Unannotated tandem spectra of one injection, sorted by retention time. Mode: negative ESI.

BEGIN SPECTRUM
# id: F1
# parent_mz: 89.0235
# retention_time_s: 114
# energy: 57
50.062=0.12; 66.976=0.11; 78.482=0.12; 80.456=0.12; 89.024=1.00
END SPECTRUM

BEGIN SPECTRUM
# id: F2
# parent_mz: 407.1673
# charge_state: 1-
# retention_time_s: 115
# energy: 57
51.824=0.19; 59.169=0.18; 59.352=0.18; 63.185=0.20; 67.340=0.20; 105.349=0.22; 109.471=0.21; 167.412=0.24; 183.114=0.38; 227.103=1.00
333.596=0.24
END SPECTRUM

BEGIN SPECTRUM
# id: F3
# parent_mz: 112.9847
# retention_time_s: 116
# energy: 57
68.995=1.00; 112.985=0.05
END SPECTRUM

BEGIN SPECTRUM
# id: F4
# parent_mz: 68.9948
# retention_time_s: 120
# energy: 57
52.411=0.05; 56.488=0.05; 62.291=0.05; 68.995=1.00
END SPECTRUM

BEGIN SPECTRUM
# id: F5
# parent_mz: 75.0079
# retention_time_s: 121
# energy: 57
72.992=0.09; 75.008=1.00
END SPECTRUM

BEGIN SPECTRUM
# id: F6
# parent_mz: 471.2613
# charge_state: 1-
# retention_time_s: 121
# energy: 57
61.972=0.19; 85.027=0.17; 103.082=0.15; 168.055=0.18; 471.264=1.00
END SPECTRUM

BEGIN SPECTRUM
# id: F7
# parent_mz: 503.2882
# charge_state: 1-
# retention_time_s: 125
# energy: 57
76.222=0.10; 96.769=0.10; 141.379=0.11; 170.368=0.11; 183.150=0.16; 227.139=0.13; 342.543=0.10; 503.288=1.00
END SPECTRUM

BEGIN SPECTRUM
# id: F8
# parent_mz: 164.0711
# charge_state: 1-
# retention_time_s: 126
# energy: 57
61.909=0.09; 72.008=0.26; 147.045=1.00; 164.071=0.62
END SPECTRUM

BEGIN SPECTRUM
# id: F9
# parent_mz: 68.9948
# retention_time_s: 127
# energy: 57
56.832=0.05; 59.084=0.04; 61.810=0.05; 68.995=1.00
END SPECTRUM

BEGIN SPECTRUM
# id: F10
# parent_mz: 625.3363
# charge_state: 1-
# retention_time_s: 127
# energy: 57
95.065=0.19; 183.151=0.23; 227.933=0.21; 625.328=1.00
END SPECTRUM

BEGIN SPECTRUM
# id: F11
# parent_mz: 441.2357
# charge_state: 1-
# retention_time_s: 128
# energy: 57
127.051=0.69; 314.310=0.61; 318.023=0.66; 441.237=1.00
END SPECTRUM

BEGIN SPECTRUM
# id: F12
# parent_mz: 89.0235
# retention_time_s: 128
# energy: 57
67.612=0.19; 89.023=1.00
END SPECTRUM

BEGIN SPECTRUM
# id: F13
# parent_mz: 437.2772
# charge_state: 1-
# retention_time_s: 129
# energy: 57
114.055=0.17; 190.813=0.24; 217.867=0.16; 233.215=0.18; 437.279=1.00
END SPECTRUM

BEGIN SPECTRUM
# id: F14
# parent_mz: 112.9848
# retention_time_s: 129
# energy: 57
68.995=1.00; 112.985=0.04
END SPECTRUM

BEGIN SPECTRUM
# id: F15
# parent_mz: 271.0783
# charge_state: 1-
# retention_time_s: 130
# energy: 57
51.303=0.92; 52.563=0.95; 60.052=0.82; 63.583=1.00; 65.611=0.79; 76.341=0.83; 188.056=0.89
END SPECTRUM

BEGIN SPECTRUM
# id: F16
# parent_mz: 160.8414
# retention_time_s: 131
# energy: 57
160.810=0.02; 160.842=1.00; 160.884=0.02
END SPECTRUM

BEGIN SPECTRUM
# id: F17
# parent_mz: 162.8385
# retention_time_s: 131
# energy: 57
162.807=0.02; 162.813=0.01; 162.839=1.00; 162.876=0.02
END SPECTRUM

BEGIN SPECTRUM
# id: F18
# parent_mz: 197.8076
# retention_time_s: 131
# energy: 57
160.842=0.38; 162.839=1.00; 197.808=0.86
END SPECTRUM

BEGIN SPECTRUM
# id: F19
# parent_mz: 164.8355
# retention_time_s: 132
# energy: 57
98.946=0.01; 164.836=1.00
END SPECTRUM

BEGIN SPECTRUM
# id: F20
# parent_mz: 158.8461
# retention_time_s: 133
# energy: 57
92.969=0.01; 149.991=0.01; 158.846=1.00
END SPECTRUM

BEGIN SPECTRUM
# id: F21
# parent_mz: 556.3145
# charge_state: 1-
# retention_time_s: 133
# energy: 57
153.076=0.19; 371.809=0.20; 516.909=0.19; 521.015=0.24; 556.318=1.00
END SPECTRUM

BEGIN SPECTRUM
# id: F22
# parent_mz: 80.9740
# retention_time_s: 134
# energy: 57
51.062=1.00; 51.281=0.94; 72.579=0.98
END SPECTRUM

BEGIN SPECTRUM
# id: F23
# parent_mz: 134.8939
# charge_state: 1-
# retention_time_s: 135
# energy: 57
58.760=0.01; 72.435=0.02; 90.794=0.02; 99.925=0.20; 102.581=0.01; 113.261=0.02; 127.270=0.02; 134.894=1.00
END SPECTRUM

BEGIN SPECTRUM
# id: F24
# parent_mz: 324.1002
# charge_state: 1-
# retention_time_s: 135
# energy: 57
85.977=0.82; 150.148=0.89; 230.283=0.87; 289.858=1.00
END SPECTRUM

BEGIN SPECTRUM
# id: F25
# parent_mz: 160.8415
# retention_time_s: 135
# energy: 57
160.803=0.02; 160.842=1.00; 160.873=0.01; 160.888=0.01
END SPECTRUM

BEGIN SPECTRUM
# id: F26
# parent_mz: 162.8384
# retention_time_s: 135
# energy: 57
162.796=0.02; 162.839=1.00; 162.871=0.02
END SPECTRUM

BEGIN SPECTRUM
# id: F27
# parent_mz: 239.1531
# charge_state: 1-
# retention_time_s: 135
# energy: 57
54.203=0.77; 58.884=0.64; 108.790=0.80; 121.267=0.77; 164.217=0.79; 172.959=1.00
END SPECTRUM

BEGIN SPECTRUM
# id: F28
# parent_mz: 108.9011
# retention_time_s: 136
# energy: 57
61.928=0.15; 84.121=0.18; 88.415=0.16; 108.901=1.00
END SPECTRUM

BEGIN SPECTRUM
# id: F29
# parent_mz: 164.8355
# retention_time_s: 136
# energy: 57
69.889=0.02; 148.047=0.02; 164.836=1.00
END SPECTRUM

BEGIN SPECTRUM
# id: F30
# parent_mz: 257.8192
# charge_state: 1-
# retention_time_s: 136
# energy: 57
64.595=0.91; 153.464=0.92; 180.198=0.92; 186.174=1.00; 243.334=0.89
END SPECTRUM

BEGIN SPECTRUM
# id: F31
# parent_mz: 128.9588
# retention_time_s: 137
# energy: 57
51.667=0.96; 59.945=0.96; 76.406=0.93; 96.535=1.00; 97.527=0.99; 119.312=0.94
END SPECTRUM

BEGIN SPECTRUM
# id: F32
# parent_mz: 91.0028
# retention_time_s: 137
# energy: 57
51.257=0.70; 55.554=0.75; 64.187=0.96; 70.894=1.00; 73.632=1.00; 85.108=0.90
END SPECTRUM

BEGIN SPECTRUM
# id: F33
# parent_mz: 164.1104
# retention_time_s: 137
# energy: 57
72.008=0.34; 147.044=1.00
END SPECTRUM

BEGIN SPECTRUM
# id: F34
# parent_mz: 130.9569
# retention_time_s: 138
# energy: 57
51.179=0.98; 69.576=1.00; 88.003=0.94
END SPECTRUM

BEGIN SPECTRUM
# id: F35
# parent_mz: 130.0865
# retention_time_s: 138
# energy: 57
60.077=0.01; 130.087=1.00
END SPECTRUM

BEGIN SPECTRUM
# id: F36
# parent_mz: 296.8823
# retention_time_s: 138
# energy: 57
112.259=0.04; 117.115=0.04; 128.959=1.00
END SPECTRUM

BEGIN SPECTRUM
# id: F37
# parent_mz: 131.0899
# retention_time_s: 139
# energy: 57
53.596=0.03; 53.651=0.03; 84.007=0.03; 131.090=1.00
END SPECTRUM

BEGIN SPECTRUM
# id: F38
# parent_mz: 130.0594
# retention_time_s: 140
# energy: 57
107.975=0.66; 114.950=0.66; 130.059=1.00
END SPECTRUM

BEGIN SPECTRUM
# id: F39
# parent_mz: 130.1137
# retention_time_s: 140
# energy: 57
90.907=0.61; 128.117=0.68; 130.117=1.00
END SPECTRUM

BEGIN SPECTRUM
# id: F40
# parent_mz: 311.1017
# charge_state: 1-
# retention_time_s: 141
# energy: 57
52.711=0.07; 54.482=0.06; 85.353=0.07; 114.055=0.07; 125.640=0.08; 128.694=0.06; 141.869=0.07; 147.220=0.06; 227.140=1.00; 302.558=0.07
END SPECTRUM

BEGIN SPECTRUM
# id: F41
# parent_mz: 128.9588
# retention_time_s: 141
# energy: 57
64.292=0.87; 67.261=0.97; 73.314=0.82; 77.753=0.90; 107.734=1.00
END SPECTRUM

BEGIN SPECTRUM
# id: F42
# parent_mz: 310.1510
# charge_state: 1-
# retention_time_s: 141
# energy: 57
62.497=0.59; 89.023=0.95; 93.597=0.69; 93.892=0.62; 112.050=0.80; 114.246=0.64; 302.547=1.00
END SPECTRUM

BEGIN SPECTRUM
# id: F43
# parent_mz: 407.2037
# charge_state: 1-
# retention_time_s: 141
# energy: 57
90.913=0.08; 227.140=1.00; 276.818=0.07; 291.976=0.08
END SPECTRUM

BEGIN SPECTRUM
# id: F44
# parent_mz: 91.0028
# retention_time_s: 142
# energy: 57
51.927=0.89; 52.002=0.89; 52.038=0.90; 56.969=0.74; 60.041=0.95; 62.955=0.89; 63.045=0.91; 64.014=1.00; 68.949=0.87; 71.018=0.82
75.093=0.81; 82.989=0.96; 85.108=0.77; 87.870=0.98
END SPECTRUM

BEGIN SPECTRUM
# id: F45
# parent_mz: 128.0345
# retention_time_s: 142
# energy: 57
52.404=0.05; 55.682=0.05; 74.552=0.05; 84.941=0.05; 128.034=1.00
END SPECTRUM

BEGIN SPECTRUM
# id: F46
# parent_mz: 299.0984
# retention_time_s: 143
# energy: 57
71.013=0.04; 73.029=0.07; 119.034=1.00
END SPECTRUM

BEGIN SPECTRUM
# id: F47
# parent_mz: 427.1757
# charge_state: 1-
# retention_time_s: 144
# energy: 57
53.170=0.71; 57.137=0.92; 58.104=0.87; 125.783=0.82; 217.267=0.78; 247.112=0.99; 424.431=1.00
END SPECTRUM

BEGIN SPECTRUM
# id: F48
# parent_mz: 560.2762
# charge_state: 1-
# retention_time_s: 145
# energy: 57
50.077=0.20; 58.087=0.19; 181.129=0.19; 516.249=0.80; 560.279=1.00
END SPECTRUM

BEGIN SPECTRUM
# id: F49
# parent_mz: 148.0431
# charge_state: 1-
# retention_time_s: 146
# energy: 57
148.043=1.00
END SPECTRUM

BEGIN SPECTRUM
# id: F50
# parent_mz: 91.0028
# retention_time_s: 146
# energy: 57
69.992=0.95; 73.974=1.00
END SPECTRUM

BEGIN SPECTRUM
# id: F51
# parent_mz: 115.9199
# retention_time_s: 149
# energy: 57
99.925=0.75; 115.920=1.00
END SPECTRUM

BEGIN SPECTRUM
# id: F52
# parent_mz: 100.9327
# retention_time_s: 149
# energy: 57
64.400=0.12; 100.933=1.00
END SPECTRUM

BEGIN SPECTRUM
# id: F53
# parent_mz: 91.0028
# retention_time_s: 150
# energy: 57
53.055=0.76; 55.871=0.74; 57.707=0.70; 60.434=0.90; 78.044=1.00
END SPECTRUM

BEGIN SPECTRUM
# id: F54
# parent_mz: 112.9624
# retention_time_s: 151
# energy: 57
84.990=1.00; 101.061=0.76; 104.940=0.81; 111.146=0.76
END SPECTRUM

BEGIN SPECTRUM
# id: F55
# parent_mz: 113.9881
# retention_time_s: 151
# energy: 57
53.692=0.33; 58.425=0.40; 70.701=0.30; 97.931=1.00
END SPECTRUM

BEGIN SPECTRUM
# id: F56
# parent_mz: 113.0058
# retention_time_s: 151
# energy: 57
56.930=0.78; 66.310=0.75; 68.995=1.00; 79.637=0.79; 91.288=0.75
END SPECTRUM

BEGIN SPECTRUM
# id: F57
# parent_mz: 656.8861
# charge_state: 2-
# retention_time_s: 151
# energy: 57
112.985=1.00; 145.314=0.23; 146.137=0.22; 188.542=0.20; 248.962=0.39; 265.329=0.24; 316.949=0.41
END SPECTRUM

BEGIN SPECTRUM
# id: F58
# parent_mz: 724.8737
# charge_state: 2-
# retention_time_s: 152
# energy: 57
112.985=1.00; 124.755=0.38; 135.219=0.43; 250.611=0.42; 290.073=0.41; 366.677=0.42; 403.745=0.43; 727.336=0.46; 1250.144=0.44
END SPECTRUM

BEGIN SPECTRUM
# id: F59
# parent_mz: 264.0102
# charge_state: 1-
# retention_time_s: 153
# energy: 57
128.034=1.00; 160.804=0.06; 174.190=0.06; 196.023=0.55
END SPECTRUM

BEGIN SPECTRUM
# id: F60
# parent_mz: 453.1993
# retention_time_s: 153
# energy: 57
112.985=1.00; 128.034=0.17; 133.939=0.06; 156.102=0.05; 180.972=0.26; 230.189=0.06; 248.960=0.40; 453.199=0.27
END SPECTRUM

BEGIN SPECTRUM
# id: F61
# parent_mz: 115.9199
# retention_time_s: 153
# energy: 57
99.925=0.79; 115.920=1.00
END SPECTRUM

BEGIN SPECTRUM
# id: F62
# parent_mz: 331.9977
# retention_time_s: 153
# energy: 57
52.259=0.07; 128.034=1.00; 128.384=0.07; 144.655=0.07; 196.023=0.54; 311.453=0.07
END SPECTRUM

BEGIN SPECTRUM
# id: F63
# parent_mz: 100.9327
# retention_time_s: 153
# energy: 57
55.018=0.07; 73.957=0.07; 84.004=0.08; 100.933=1.00
END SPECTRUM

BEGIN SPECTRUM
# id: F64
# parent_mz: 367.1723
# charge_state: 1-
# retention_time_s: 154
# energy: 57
58.032=0.08; 143.118=0.27; 178.120=0.11; 187.108=1.00
END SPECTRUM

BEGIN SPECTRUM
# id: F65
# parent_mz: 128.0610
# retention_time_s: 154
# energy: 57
55.033=0.43; 82.029=1.00; 128.063=0.57
END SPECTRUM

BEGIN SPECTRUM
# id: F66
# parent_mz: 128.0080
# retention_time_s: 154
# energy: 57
53.037=0.67; 82.029=1.00; 99.076=0.67; 128.006=0.95
END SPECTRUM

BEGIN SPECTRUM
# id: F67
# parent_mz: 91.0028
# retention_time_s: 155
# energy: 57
57.009=1.00
END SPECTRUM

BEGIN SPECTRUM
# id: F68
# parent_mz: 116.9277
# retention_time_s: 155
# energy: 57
73.029=0.07; 99.925=0.70; 100.925=0.08; 116.928=1.00
END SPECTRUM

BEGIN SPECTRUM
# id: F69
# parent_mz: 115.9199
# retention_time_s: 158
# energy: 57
93.978=0.04; 99.925=0.75; 115.920=1.00
END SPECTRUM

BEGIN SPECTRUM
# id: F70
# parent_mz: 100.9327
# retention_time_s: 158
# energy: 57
57.325=0.20; 100.933=1.00
END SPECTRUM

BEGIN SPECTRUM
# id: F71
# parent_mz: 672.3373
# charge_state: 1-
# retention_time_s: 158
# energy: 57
59.409=0.16; 60.717=0.16; 63.498=0.15; 75.810=0.16; 94.385=0.15; 99.757=0.17; 155.697=0.16; 157.575=0.18; 168.427=0.16; 210.560=0.16
221.287=0.17; 646.901=0.17; 672.338=1.00
END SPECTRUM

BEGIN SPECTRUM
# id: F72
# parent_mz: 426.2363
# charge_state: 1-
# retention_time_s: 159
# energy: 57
64.051=0.08; 71.942=0.09; 113.071=0.26; 127.050=0.12; 180.114=0.33; 426.236=1.00
END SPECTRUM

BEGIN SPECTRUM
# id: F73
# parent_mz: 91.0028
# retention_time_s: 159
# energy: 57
53.067=0.92; 63.263=0.98; 87.859=1.00
END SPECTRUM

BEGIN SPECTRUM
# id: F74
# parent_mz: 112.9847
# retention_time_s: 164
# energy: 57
68.995=1.00
END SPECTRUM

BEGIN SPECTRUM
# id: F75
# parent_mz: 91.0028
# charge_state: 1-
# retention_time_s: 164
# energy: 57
57.142=0.93; 73.819=1.00
END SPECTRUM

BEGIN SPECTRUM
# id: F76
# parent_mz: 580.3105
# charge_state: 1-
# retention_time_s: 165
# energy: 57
127.051=0.29; 152.891=0.22; 226.888=0.21; 580.307=1.00
END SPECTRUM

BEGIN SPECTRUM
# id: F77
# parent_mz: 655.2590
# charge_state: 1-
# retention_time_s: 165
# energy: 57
54.412=0.16; 69.136=0.15; 72.965=0.20; 75.808=0.20; 105.764=0.16; 134.773=0.21; 204.289=0.17; 302.560=0.31; 502.685=0.18; 655.259=1.00
END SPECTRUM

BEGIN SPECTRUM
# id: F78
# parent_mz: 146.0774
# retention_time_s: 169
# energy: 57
102.055=1.00; 128.035=0.39
END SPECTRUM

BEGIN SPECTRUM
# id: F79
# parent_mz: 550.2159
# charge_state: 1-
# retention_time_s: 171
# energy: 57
121.941=0.34; 238.856=0.32; 519.370=0.28; 520.718=0.30; 550.214=1.00
END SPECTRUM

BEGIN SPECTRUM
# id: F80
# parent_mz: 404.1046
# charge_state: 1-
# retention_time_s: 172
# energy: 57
61.987=1.00
END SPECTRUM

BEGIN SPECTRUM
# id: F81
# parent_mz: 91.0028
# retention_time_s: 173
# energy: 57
54.392=0.87; 59.298=0.93; 66.221=1.00; 71.281=1.00; 78.652=0.99; 83.136=0.90
END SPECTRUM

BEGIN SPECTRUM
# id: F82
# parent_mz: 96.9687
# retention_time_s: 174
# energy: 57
78.958=1.00; 96.969=0.12
END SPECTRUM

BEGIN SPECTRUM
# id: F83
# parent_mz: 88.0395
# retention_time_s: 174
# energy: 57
71.248=0.04; 88.039=1.00
END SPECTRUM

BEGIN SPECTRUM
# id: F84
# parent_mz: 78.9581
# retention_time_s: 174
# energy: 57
62.963=0.01; 78.958=1.00
END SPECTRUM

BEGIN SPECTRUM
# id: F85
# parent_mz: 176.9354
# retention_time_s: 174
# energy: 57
78.958=1.00; 158.925=0.15; 176.935=0.14
END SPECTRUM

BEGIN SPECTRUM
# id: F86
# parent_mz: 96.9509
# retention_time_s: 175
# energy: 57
78.958=1.00
END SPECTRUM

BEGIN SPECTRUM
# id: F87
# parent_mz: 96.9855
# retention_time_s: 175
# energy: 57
78.958=1.00
END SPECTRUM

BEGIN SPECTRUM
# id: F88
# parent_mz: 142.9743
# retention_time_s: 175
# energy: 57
51.413=0.93; 63.191=0.87; 69.783=0.88; 118.450=1.00
END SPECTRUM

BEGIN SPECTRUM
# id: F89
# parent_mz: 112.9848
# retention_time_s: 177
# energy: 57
68.995=1.00
END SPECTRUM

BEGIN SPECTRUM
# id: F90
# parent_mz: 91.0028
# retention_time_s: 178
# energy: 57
59.356=0.83; 61.708=0.76; 67.974=1.00
END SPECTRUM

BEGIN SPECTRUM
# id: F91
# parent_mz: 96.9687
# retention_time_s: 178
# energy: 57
78.958=1.00; 96.969=0.11
END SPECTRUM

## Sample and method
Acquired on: Thermo Q Exactive HF hybrid Orbitrap
Dose: 20 µM
Material: bacterial growth medium
Medium: Brain Heart Infusion
Run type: medium control
Sample: sample source: bacterial growth media; chromatography: HILIC; ACQUITY UPLC BEH Amide (150 x 2.1mm,1.7um)
Study: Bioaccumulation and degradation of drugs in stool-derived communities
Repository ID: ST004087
